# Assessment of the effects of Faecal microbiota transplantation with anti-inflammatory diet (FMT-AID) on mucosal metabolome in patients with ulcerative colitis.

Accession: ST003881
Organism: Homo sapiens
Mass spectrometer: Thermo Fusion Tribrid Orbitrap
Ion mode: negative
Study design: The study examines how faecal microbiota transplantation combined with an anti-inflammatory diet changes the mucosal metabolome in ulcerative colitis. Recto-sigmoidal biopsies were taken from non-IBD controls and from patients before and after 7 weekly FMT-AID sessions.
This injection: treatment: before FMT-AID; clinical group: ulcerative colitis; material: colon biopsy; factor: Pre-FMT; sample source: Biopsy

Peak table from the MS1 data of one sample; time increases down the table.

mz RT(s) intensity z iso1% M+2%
387.2260 407 6.8e4 - - -
312.1572 407 5.1e4 - - -
431.2345 407 3.9e4 - - -
426.0557 407 2.9e4 - - -
813.4328 407 1.9e4 2 62 -
324.5299 407 1.4e4 - - -
131.0714 409 1.9e5 - - -
129.9363 409 1.7e5 - - -
406.0321 409 8.7e4 - - -
389.0419 409 7.4e4 - - -
699.3398 409 3.7e4 2 72 -
379.0131 409 3.3e4 - - -
339.1668 409 2.4e4 - - -
683.4484 411 4.7e4 1 39 -
101.9413 411 4.5e4 - - -
171.9471 411 3.7e4 - - -
326.2094 411 2.7e4 - - -
256.9555 411 2.2e4 - - -
437.2053 411 2.0e4 - - -
752.7938 411 1.3e4 - - -
85.9464 411 1.3e4 - - -
376.1524 412 1.6e5 1 17 -
229.8744 412 7.1e4 - - -
176.0718 412 6.5e4 - - -
241.0657 412 2.3e4 - - -
871.3257 412 2.1e4 - - -
458.0786 412 1.7e4 - - -
357.2153 412 1.5e4 - - -
271.9298 412 1.4e4 - - -
159.0664 414 2.6e5 - - -
531.2800 414 6.4e4 1 25 -
438.5676 414 3.1e4 - - -
233.1035 414 2.7e4 - - -
342.1679 414 1.8e4 - - -
450.5833 414 1.2e4 - - -
188.0930 416 1.1e5 - - -
743.4083 416 9.6e4 1 36 -
149.0244 416 6.7e4 - - -
330.1679 416 3.7e4 - - -
388.0658 416 3.1e4 - - -
